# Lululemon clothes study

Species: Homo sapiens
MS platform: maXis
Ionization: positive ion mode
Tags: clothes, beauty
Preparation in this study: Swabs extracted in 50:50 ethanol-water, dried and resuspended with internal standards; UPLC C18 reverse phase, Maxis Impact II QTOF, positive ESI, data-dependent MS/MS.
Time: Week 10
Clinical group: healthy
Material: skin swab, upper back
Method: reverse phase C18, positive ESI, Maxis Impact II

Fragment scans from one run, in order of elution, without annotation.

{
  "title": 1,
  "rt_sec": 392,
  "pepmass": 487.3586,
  "productMz": [487.3612,485.3306,473.2744,465.3020,452.2752,373.7246,363.2124,359.2419,354.3031,349.2569,333.1786,329.2102,318.2213,315.2336,303.1531,301.2006,301.1764,289.2186,289.1779,271.1601,237.1267,217.1486,183.1022,171.1219,133.0835,127.0718,89.0623,85.1023],
  "intensity": [100.00,18.31,7.89,10.71,6.76,9.86,7.04,7.60,10.14,6.76,7.32,8.45,8.73,8.45,13.24,8.45,7.89,9.30,8.73,6.76,6.76,8.45,9.58,7.32,13.24,7.32,7.60,8.17]
}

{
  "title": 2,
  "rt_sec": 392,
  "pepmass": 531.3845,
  "productMz": [531.3809,529.3581,529.3119,523.3554,513.3489,498.5670,460.2725,447.2957,415.2090,403.2324,369.2529,358.3065,329.2297,329.2087,253.1670,239.0965,235.0948,214.0927,211.1338,207.1049,201.1499,177.1778,151.1457,145.0988,125.0594,121.1025,90.0933,87.0497],
  "intensity": [100.00,20.70,9.55,9.23,9.88,10.83,11.46,8.60,11.46,8.92,8.60,13.70,8.60,8.60,10.19,9.55,11.79,8.60,8.60,12.42,9.55,12.10,9.55,10.51,8.28,8.28,8.28,8.28]
}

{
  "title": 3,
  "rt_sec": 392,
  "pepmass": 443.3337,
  "productMz": [443.3314,435.7757,435.2895,426.3390,425.3330,377.2555,359.1778,351.7176,351.1576,329.2860,316.2421,301.1626,253.1955,221.1372,203.1745,192.1884,183.1723,176.1047,159.1145,157.0937,153.0885,133.0852,128.1516,117.0731,113.1317,101.0656,99.1171,85.1041],
  "intensity": [100.00,11.79,13.59,9.23,10.51,7.95,9.74,8.72,8.20,8.46,8.46,7.43,7.95,7.95,8.20,7.95,7.95,8.46,10.25,7.69,7.18,15.64,8.46,7.43,7.18,8.46,7.95,8.72]
}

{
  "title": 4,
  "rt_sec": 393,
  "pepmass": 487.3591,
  "productMz": [487.3632,485.3491,485.2675,462.2402,444.3064,409.7411,389.2162,375.1765,319.1921,317.2879,313.2145,309.2270,271.1646,253.2717,245.0705,233.1813,210.0559,199.1075,196.0759,189.1171,185.0612,178.1190,175.1494,133.0905,127.0786,109.1016,108.0721,89.0623],
  "intensity": [100.00,10.53,6.13,5.17,5.36,5.17,5.55,7.28,5.75,5.17,6.13,6.32,7.86,6.13,4.98,5.55,5.17,6.71,5.75,6.32,5.36,5.75,5.94,5.17,4.98,5.94,6.51,10.53]
}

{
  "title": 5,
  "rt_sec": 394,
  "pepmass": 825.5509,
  "productMz": [825.5559,823.5798,823.4672,823.0281,822.6024,821.5939,821.5034,701.0918,579.3532,477.2733,467.7627,432.2950,343.6747,337.2735,320.1428,309.1745,306.2018,273.1874,265.1404,238.1891,225.0996,189.1308,188.1133,183.0969,177.1105,153.0886,143.1075,107.0559],
  "intensity": [100.00,12.96,13.89,13.43,13.89,13.89,18.98,14.36,12.96,13.89,15.28,14.82,12.96,12.96,13.89,12.96,16.20,12.04,13.43,13.43,13.43,12.04,12.96,15.73,12.04,16.20,18.05,15.73]
}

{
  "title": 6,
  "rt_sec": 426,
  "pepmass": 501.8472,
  "productMz": [501.8407,499.8749,493.8333,493.3449,485.1844,466.3247,427.3099,419.2260,395.7254,395.2253,384.2148,377.2168,334.2032,333.1904,330.2393,308.2155,254.1364,221.1323,209.0957,208.1407,188.1038,177.1097,134.0836,133.0851,131.0723,125.1306,97.0639,89.0618],
  "intensity": [76.49,31.30,53.06,55.64,26.95,37.40,33.05,38.25,28.70,69.57,28.70,34.78,52.17,55.64,37.40,30.43,33.92,56.52,29.57,34.78,33.92,76.49,27.82,67.83,28.70,29.57,32.17,100.00]
}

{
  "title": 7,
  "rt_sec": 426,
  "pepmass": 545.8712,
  "productMz": [545.8790,544.3341,537.3630,535.8758,534.8805,522.4307,522.2896,439.7631,419.1788,399.2830,374.2597,342.1991,329.3003,329.2012,323.0745,311.9044,291.2167,290.1675,285.2762,261.1119,245.0453,185.1342,184.1059,156.8192,134.1031,133.0897,117.0929,101.0596],
  "intensity": [75.77,84.87,100.00,72.75,84.87,72.75,87.88,75.77,72.75,72.75,90.95,72.75,81.85,90.95,78.78,75.77,69.74,78.78,75.77,87.88,84.87,72.75,78.78,90.95,84.87,84.87,81.85,93.97]
}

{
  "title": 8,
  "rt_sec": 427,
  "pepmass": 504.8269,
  "productMz": [504.8247,502.4789,502.3795,501.8484,494.3606,481.2711,473.1880,461.9875,460.0548,427.2981,421.2408,396.3163,395.2352,325.2727,306.6653,289.1611,286.7164,283.1679,259.1176,218.2005,177.1120,173.0805,144.0777,133.0717,107.0889,89.0617,85.1030,81.0674],
  "intensity": [100.00,14.57,34.00,17.00,15.06,17.00,16.02,15.06,14.08,17.49,26.23,14.08,18.94,16.02,14.08,20.88,14.57,14.08,19.91,14.08,43.72,14.08,15.06,17.49,14.08,30.11,17.00,18.45]
}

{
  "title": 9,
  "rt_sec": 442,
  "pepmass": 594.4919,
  "productMz": [594.4951,585.9105,577.4648,561.8342,506.4201,505.4178,477.2868,433.3638,433.3230,362.2970,361.2992,290.2442,289.2367,287.0724,251.0962,239.1246,223.1203,218.1861,217.1809,217.1460,217.0755,182.0208,146.1266,146.0939,145.1235,144.0741,133.0791,80.9581],
  "intensity": [19.51,3.90,27.15,5.46,5.46,6.09,4.99,7.18,3.90,6.56,7.02,8.89,24.96,3.90,4.06,4.99,4.84,9.67,3.90,5.46,5.46,3.90,10.46,3.90,100.00,4.06,4.68,4.06]
}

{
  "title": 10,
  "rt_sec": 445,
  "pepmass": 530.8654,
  "productMz": [528.8915,526.2842,522.8580,522.3671,478.3394,462.2954,419.2278,417.2447,377.2129,331.1714,315.7393,303.1946,299.2854,256.2658,212.2463,211.1366,210.1221,188.0995,177.1152,171.0827,163.1133,155.1776,135.0966,133.0893,114.1337,101.0662,91.0808,85.0913],
  "intensity": [37.72,23.68,25.44,33.33,29.83,22.80,22.80,50.00,24.56,52.64,32.45,30.71,30.71,26.32,32.45,25.44,26.32,28.08,84.23,31.57,30.71,26.32,21.92,100.00,35.08,27.20,29.83,21.92]
}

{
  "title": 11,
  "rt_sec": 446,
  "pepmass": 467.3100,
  "productMz": [467.3091,465.2741,463.2594,456.3197,393.2021,383.3176,377.2176,351.2097,343.3201,315.2335,293.7199,289.1636,285.0173,283.1746,269.1927,265.1694,232.1331,222.1363,199.0877,196.0897,188.1022,179.1196,178.9837,177.1168,155.1007,133.0865,113.1370,111.1200],
  "intensity": [100.00,12.88,12.02,27.91,11.59,12.45,33.91,11.59,15.88,13.31,17.60,14.16,11.59,24.46,13.31,16.31,18.88,11.59,12.02,12.88,13.31,18.46,14.16,21.46,16.31,27.91,12.02,18.46]
}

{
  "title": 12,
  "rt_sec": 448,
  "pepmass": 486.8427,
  "productMz": [479.3410,478.8746,478.8195,478.3336,475.2816,438.2479,373.2148,343.3172,320.1892,288.9303,232.1237,230.1527,221.1340,211.2478,209.1156,199.0902,195.1244,177.1102,142.0846,140.0552,133.0840,125.0993,117.0906,111.1177,99.1170,97.1050,89.0573,85.1040],
  "intensity": [41.09,45.21,60.25,42.46,38.35,35.62,47.95,52.05,41.09,39.72,38.35,50.68,36.99,38.35,38.35,42.46,43.85,100.00,35.62,36.99,49.32,35.62,35.62,47.95,43.85,42.46,42.46,47.95]
}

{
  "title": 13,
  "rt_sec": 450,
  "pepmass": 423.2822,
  "productMz": [423.2829,405.3693,405.3180,402.6841,393.2094,383.3327,383.0988,377.2086,331.1674,275.0398,239.1762,237.1325,233.1869,232.9650,231.0691,214.1594,210.1103,195.1229,173.1640,166.1230,159.1042,135.1034,133.0856,117.0930,97.0873,89.0574,88.0483],
  "intensity": [100.00,14.50,16.80,16.03,16.80,20.61,25.20,26.71,15.27,16.03,22.90,16.03,20.61,25.20,20.61,22.90,32.81,17.55,22.90,22.90,20.61,19.08,19.08,25.95,19.08,16.80,16.80]
}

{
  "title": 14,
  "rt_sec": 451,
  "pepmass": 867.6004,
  "productMz": [867.6021,865.4077,864.5174,863.9612,863.6443,831.5726,825.3419,817.4712,780.4291,771.1825,746.4315,595.3414,498.2816,493.3462,485.2497,455.3673,455.2356,419.2233,378.1761,377.1157,371.1989,345.8037,331.1746,317.8799,249.1427,242.2753,187.0111,133.0868],
  "intensity": [100.00,7.47,8.33,6.32,7.47,6.61,6.61,6.61,8.62,8.91,6.32,6.03,7.76,7.18,6.61,6.03,6.03,6.90,5.75,7.76,7.47,8.04,8.91,6.90,6.61,6.03,5.75,6.90]
}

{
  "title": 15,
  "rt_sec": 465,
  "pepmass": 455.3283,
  "productMz": [388.2771,387.2671,367.2614,347.2850,347.2348,315.3004,301.1899,292.2131,251.1820,234.1824,233.1780,231.1960,214.1566,193.1379,192.1716,177.1535,175.1335,174.1591,174.1385,173.1553,159.1478,117.1316,117.0914,116.1122,116.0779,115.1148,115.0760,101.0966],
  "intensity": [18.35,17.16,18.93,17.16,17.75,18.93,19.53,29.00,20.72,18.35,50.29,52.05,20.72,19.53,21.30,21.90,60.35,32.54,17.16,100.00,17.75,20.12,74.56,17.75,19.53,70.41,17.75,19.53]
}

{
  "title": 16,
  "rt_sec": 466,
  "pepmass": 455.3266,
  "productMz": [430.2785,387.2666,371.2552,351.1983,349.2600,330.7401,313.2035,311.2223,291.2263,289.2093,249.1993,248.0125,233.1735,232.2042,231.1951,225.1441,214.1683,191.1659,185.1336,175.1335,173.1548,135.0965,118.0775,117.0918,115.1128,115.0546,99.0825,81.0330],
  "intensity": [13.94,13.94,20.08,14.76,27.47,14.76,27.47,33.20,27.88,14.76,13.53,15.98,38.53,17.21,31.57,13.11,13.11,13.53,17.21,60.25,78.27,13.11,14.76,90.58,100.00,16.81,13.53,18.44]
}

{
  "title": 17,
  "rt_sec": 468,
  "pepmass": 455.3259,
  "productMz": [445.3180,348.2875,311.2171,307.2439,291.2180,250.2096,249.2106,249.1492,248.1914,233.1747,231.1976,231.1657,214.1535,185.1341,176.1381,175.1362,174.1553,173.1546,159.1266,135.1041,133.9624,117.0921,115.1122,115.0824,114.9905,99.0477,97.1011,81.0333],
  "intensity": [13.33,13.33,19.56,25.34,18.23,19.56,18.66,13.33,13.33,35.11,34.23,13.33,16.44,13.33,14.66,43.55,25.34,84.42,13.33,18.66,12.89,100.00,40.45,15.55,12.89,14.22,17.77,31.10]
}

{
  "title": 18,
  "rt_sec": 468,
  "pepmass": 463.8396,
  "productMz": [438.9949,436.3410,428.2998,419.2480,418.3433,406.3574,405.2822,388.2812,383.3174,347.2758,336.1914,307.2547,301.1900,299.0786,289.2488,272.1986,233.1858,231.1916,214.1537,206.1429,185.1368,174.1555,173.1535,117.0885,115.1115,101.0960,82.0456,81.0328],
  "intensity": [15.38,15.38,16.92,15.38,16.92,14.87,15.38,14.87,17.43,15.38,15.38,23.58,16.41,15.89,18.97,20.00,18.46,26.66,20.00,14.87,18.97,16.41,39.99,24.61,100.00,15.38,16.92,16.41]
}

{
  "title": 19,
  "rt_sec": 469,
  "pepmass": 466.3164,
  "productMz": [466.3188,464.3051,448.2262,447.2907,383.3131,374.1937,351.1905,326.9407,307.2718,289.2316,273.1736,255.1413,243.2899,243.1874,234.1884,231.1931,173.1602,169.0878,115.1120,81.0349],
  "intensity": [100.00,9.89,6.71,6.01,7.07,7.07,7.42,6.71,11.31,9.54,6.71,6.01,9.89,16.61,10.96,12.37,12.72,10.60,12.37,7.07]
}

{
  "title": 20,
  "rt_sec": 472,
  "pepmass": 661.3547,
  "productMz": [661.3539,658.4608,641.3724,626.4211,617.3379,582.4134,581.4478,561.3832,550.7421,543.4086,541.4006,532.2617,519.2662,509.2676,447.3048,405.2808,371.2411,361.2669,318.9348,309.1209,292.2193,277.1903,244.1601,239.0804,233.1714,141.1649,117.0898,115.0736],
  "intensity": [100.00,9.68,7.53,10.03,7.17,8.60,7.17,7.53,10.03,10.39,21.51,12.55,7.17,8.60,7.89,10.75,7.89,7.17,8.96,11.83,8.25,7.53,8.96,8.60,12.19,9.68,15.77,9.68]
}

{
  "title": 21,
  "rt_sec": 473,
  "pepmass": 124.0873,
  "productMz": [124.1345,124.0877,124.0381,123.9682,123.0895],
  "intensity": [8.95,100.00,14.73,10.53,16.32]
}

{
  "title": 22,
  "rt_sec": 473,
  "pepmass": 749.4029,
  "productMz": [749.4102,747.4605,747.1992,688.6389,671.6507,669.5241,669.4407,649.4788,648.5554,648.4590,631.4916,631.4446,629.4622,564.3278,505.4199,453.3596,448.0875,435.3306,429.2894,423.2945,409.9864,351.2393,287.1358,282.2535,265.1076,245.1293,215.8064,186.1271],
  "intensity": [100.00,5.18,7.09,7.35,5.72,5.18,6.27,5.72,7.35,5.18,5.99,6.27,23.16,5.18,5.45,6.81,10.08,6.54,5.99,5.18,6.81,5.72,5.18,5.99,7.35,5.45,6.27,9.27]
}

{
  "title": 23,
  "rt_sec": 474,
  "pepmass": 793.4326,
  "productMz": [793.4362,714.5641,713.5690,713.4785,694.5248,693.5128,692.5239,692.4832,692.3752,676.1588,675.5012,674.4946,673.5307,673.4865,622.4064,612.2088,542.4279,499.3316,385.2497,375.1963,341.2050,336.1219,304.2112,239.0716,233.1779,222.1094,117.0885,89.0641],
  "intensity": [100.00,8.57,10.21,10.61,8.16,7.76,11.43,9.39,12.66,7.76,8.16,8.16,8.98,20.81,11.02,7.35,7.35,8.16,7.76,7.35,9.39,9.39,8.57,8.57,8.98,10.21,11.83,11.02]
}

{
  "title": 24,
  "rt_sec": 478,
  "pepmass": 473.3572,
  "productMz": [471.3608,471.2914,471.2308,434.1136,407.2871,405.1935,309.2227,291.2468,291.2160,251.1900,233.1778,176.1400,175.1321,174.1559,173.1531,157.1229,135.1751,135.1033,133.0878,118.1012,117.1185,117.0896,116.1142,115.1119,115.0735,99.0812,97.0637,77.0602],
  "intensity": [13.00,13.00,13.50,17.50,17.50,17.00,16.50,13.00,14.00,14.00,66.02,18.99,45.00,23.50,28.49,14.00,12.50,13.50,12.50,12.50,17.50,100.00,13.50,66.99,16.50,14.50,12.50,16.50]
}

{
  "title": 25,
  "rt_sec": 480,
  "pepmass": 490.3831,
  "productMz": [487.3192,485.3484,484.8518,482.3798,465.3350,445.3086,433.2422,429.2817,394.0227,349.2484,307.2524,272.7028,272.1917,251.1960,249.2033,243.1747,233.1801,231.1953,217.1831,215.1277,192.1712,191.1632,185.1337,173.1529,157.1257,117.0912,115.1121,81.0324],
  "intensity": [18.32,12.35,13.55,14.34,13.15,12.35,13.15,22.31,12.74,13.94,11.95,13.94,13.15,14.75,23.90,15.93,31.08,16.74,15.14,11.55,16.33,20.32,15.54,100.00,11.95,50.59,77.69,22.31]
}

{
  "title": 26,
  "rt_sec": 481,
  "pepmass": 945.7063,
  "productMz": [945.6992,581.4470,481.3752,465.3350,423.3327,407.2945,348.2735,307.2425,290.2420,289.2396,250.2082,249.2077,233.1801,233.1558,232.1990,231.1948,192.1666,191.1666,177.1452,175.1696,175.1308,174.1478,174.1275,173.1532,159.1414,117.0926,115.1120,101.0974],
  "intensity": [9.09,8.54,9.37,13.22,12.40,9.64,12.12,14.33,9.09,20.39,9.37,18.74,14.33,8.54,17.91,60.06,9.64,37.18,8.54,7.99,19.29,8.81,8.26,100.00,10.19,23.41,15.98,9.09]
}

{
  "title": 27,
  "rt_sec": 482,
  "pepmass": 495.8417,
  "productMz": [495.8388,494.3188,494.2391,490.7742,489.0243,478.5121,478.2812,445.7876,436.6851,390.2564,387.2762,337.0600,289.2379,282.0855,270.3138,260.2879,255.1567,248.1844,205.0858,173.1552,115.1125,115.0948],
  "intensity": [100.00,9.58,9.20,7.28,9.58,8.81,7.28,11.11,8.04,9.20,7.66,7.66,10.35,11.11,9.96,12.26,14.17,8.81,11.49,16.86,30.64,11.11]
}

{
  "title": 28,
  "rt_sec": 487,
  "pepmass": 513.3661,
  "productMz": [488.3311,485.3766,445.3178,429.2811,371.2410,369.2628,349.2655,347.2837,311.2148,307.2428,291.2154,289.2404,233.1743,231.1947,214.1564,193.1464,185.1447,176.1340,175.1338,174.1583,173.1547,135.1018,117.0922,116.1199,115.1123,115.0712,101.0973,81.0314],
  "intensity": [10.21,11.52,11.52,13.09,14.66,13.09,16.75,10.21,10.21,35.08,31.93,18.85,56.30,32.20,18.07,9.69,9.69,18.59,51.32,11.52,100.00,17.54,91.36,9.95,92.92,10.47,10.99,42.92]
}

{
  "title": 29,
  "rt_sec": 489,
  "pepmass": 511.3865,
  "productMz": [503.3477,487.3231,429.2830,407.2960,365.2902,349.2585,309.2251,307.2473,291.2190,289.2374,249.2056,243.1790,233.1747,231.1941,231.1545,214.1559,176.1366,175.1322,174.1566,173.1544,118.0945,117.0922,116.1153,115.1125,115.0586,101.0979,99.0808,81.0308],
  "intensity": [4.96,6.79,7.32,6.26,5.04,10.38,4.73,5.19,12.43,9.77,4.81,6.10,37.06,18.08,5.04,14.34,7.48,43.41,11.36,100.00,8.24,60.40,12.05,76.37,4.96,11.14,5.34,9.92]
}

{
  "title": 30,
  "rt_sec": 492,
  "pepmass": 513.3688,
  "productMz": [429.2856,371.2430,369.2632,311.2214,298.7381,291.2187,289.2408,251.1858,249.2098,243.1719,233.1762,232.2018,231.1966,214.1583,191.1641,176.1360,175.1340,174.1584,173.1543,173.1223,159.1428,118.0954,117.0921,116.1162,115.1130,115.0775,101.0972,81.0323],
  "intensity": [10.47,18.02,14.15,12.79,14.92,16.28,14.73,13.95,13.56,12.40,27.12,10.66,26.73,15.70,18.41,9.69,41.67,41.28,100.00,9.30,9.88,12.99,73.83,9.30,78.86,21.31,19.19,23.65]
}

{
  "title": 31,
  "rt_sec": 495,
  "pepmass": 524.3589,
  "productMz": [524.3587,522.5969,522.4115,518.1824,513.3747,504.8507,502.8928,484.2101,341.2818,249.1990,221.0212,215.1658,196.0446,190.9010,178.1185,173.1553,162.9045,139.1187,115.1121,101.0954,81.0367],
  "intensity": [100.00,15.12,14.28,14.28,20.17,15.97,13.44,13.44,17.65,23.54,18.48,31.93,26.05,40.33,31.10,26.88,26.05,30.25,48.73,18.48,25.22]
}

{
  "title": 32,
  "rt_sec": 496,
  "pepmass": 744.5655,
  "productMz": [744.5681,742.5897,742.0037,741.6185,741.4884,741.3637,741.2119,741.0294,740.6216,664.2696,661.4957,657.4658,646.5786,580.4694,550.3036,547.1454,478.2560,429.7266,346.6745,284.8085,242.8428,211.1392,179.0794,175.1332,175.0305,145.1252,143.1096,119.0924],
  "intensity": [100.00,11.40,10.96,7.45,12.28,8.33,14.91,14.91,8.33,16.22,12.71,8.33,8.33,10.09,14.03,9.65,8.33,7.45,8.33,7.89,7.02,11.40,17.97,10.52,7.45,15.34,17.97,11.40]
}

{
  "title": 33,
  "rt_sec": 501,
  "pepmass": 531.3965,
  "productMz": [483.3351,465.3441,415.7408,407.3022,367.2961,367.2351,349.2637,292.2172,291.2194,273.2105,262.1911,234.1778,233.1744,231.1933,217.1819,190.8875,177.1391,176.1378,175.1325,173.1548,135.1021,118.0997,118.0560,117.0906,115.1125,115.0759,101.0986,77.0604],
  "intensity": [12.21,10.23,9.66,14.49,12.50,9.94,15.05,9.94,13.64,9.09,8.52,12.21,57.37,8.52,11.36,9.38,8.81,21.02,57.96,86.67,15.62,12.50,10.23,100.00,87.21,46.02,18.47,10.51]
}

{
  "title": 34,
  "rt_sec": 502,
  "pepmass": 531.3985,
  "productMz": [367.3037,349.2596,292.2201,291.2143,251.1854,249.1650,233.2024,233.1737,215.1605,204.1549,190.1535,183.2153,177.1554,177.1342,176.1332,175.1335,173.1550,173.0629,157.0662,135.1037,127.1099,118.0971,117.0909,117.0706,116.1144,115.1138,101.0953,99.0819],
  "intensity": [10.78,19.34,16.36,17.47,20.81,11.90,10.41,53.91,10.41,13.38,11.52,12.27,10.78,11.15,15.99,68.41,58.35,11.90,11.90,25.27,10.03,12.63,100.00,11.52,19.34,87.01,23.79,32.71]
}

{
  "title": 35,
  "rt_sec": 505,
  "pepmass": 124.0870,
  "productMz": [124.1150,124.0887,123.0930],
  "intensity": [29.13,100.00,37.01]
}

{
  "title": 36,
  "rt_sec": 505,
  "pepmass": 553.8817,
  "productMz": [553.8846,551.6353,551.3958,550.9122,550.6308,515.4358,513.6740,456.2355,445.2964,371.2380,371.1996,314.1986,313.1968,311.2158,309.2445,277.2045,273.1873,251.1779,233.1965,176.1471,174.1580,173.1494,117.0908,116.1231,115.1112,97.0993,92.0030,81.0290],
  "intensity": [100.00,15.93,8.85,9.44,18.28,8.85,7.96,7.67,8.85,9.73,8.55,8.55,8.55,8.55,9.44,9.44,9.44,7.96,7.37,7.67,15.34,12.09,8.85,8.26,7.67,11.50,7.96,8.85]
}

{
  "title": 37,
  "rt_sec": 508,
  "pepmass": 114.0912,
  "productMz": [114.1275,114.0922],
  "intensity": [22.69,100.00]
}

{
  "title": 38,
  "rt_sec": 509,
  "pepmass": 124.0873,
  "productMz": [124.1301,124.0880,124.0280,123.9637,123.0907],
  "intensity": [19.78,100.00,14.83,16.48,35.72]
}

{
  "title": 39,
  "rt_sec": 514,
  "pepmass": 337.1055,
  "productMz": [337.1022,335.3296,321.2866,320.9012,319.2124,167.1460,142.1225],
  "intensity": [100.00,15.44,21.95,13.01,16.26,17.08,17.88]
}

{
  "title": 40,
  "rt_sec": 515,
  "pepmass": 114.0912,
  "productMz": [114.0900,97.0617],
  "intensity": [100.00,20.86]
}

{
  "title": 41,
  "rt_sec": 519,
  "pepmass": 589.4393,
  "productMz": [582.4377,544.0142,524.3956,505.3428,425.3160,407.2788,389.2423,363.2606,348.2815,308.2636,291.2162,290.7913,236.1977,234.1789,233.1741,194.1474,176.1393,175.1350,174.1581,173.1540,173.1148,159.1310,157.1332,118.0911,117.0915,115.1133,115.0780,100.9973],
  "intensity": [12.73,12.27,17.27,13.64,15.91,15.00,14.55,12.73,16.82,13.64,22.28,12.27,13.18,12.73,89.55,12.73,13.18,100.00,29.10,61.38,13.64,13.18,13.64,22.28,81.35,30.91,14.55,13.64]
}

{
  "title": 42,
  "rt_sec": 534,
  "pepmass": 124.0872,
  "productMz": [124.1156,124.0876,124.0370,123.0931],
  "intensity": [5.36,100.00,2.94,11.24]
}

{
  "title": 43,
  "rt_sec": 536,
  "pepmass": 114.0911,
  "productMz": [114.1166,114.0919],
  "intensity": [11.07,100.00]
}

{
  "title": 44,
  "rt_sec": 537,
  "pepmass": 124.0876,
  "productMz": [124.0878,124.0389,123.9638,123.0892],
  "intensity": [100.00,14.60,2.03,3.38]
}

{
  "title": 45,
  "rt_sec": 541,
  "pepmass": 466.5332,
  "productMz": [466.5352,460.7119,389.7184,361.1879,307.1063,303.0694,270.0982,261.1116,249.0704,249.0327,228.0668,209.0378,207.0272,192.0253,171.0070,161.0114],
  "intensity": [100.00,8.76,17.00,11.34,12.37,13.40,8.76,17.53,9.80,13.92,14.43,13.92,12.37,17.53,12.37,9.28]
}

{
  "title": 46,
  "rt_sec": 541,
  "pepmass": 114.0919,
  "productMz": [114.0927,114.0655,113.0341],
  "intensity": [100.00,26.22,27.88]
}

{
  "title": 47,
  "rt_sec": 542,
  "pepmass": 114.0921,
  "productMz": [114.0924,82.8467],
  "intensity": [100.00,4.65]
}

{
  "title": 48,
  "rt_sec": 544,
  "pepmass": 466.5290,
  "productMz": [466.5357,462.1573,460.6943,457.9372,443.1807,422.7450,385.2921,365.1420,359.1919,299.0642,297.0667,261.0630,242.2843,238.1729,188.9905],
  "intensity": [100.00,6.99,6.99,12.90,13.44,8.06,11.83,8.06,10.75,17.20,8.06,11.83,13.98,16.13,16.13]
}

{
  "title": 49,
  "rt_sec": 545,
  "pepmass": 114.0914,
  "productMz": [114.0911,93.5047],
  "intensity": [100.00,14.44]
}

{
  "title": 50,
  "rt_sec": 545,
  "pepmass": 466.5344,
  "productMz": [466.5345,463.4222,461.6748,451.3692,423.3440,365.1390,292.9286,196.8601,183.1048,99.0834],
  "intensity": [100.00,6.81,6.38,9.36,12.77,7.23,11.07,6.81,10.21,8.94]
}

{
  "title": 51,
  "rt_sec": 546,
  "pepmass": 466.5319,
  "productMz": [466.5372,463.4055,447.3971,446.3446,396.2687,376.9232,343.0363,308.2927,302.0585,283.1882,279.1942,269.8239,265.1501,251.1306,240.2034,237.0471,229.9508,187.1504,175.1283,173.1534,157.1263,146.1033,137.1297,134.0871,115.0975,98.9051,81.0226,80.9509],
  "intensity": [100.00,4.47,4.47,4.94,5.18,4.94,5.41,5.88,5.88,5.41,7.53,4.71,5.65,6.12,5.18,6.35,6.35,5.65,6.82,6.82,5.88,5.88,8.47,4.71,7.06,4.71,7.29,6.59]
}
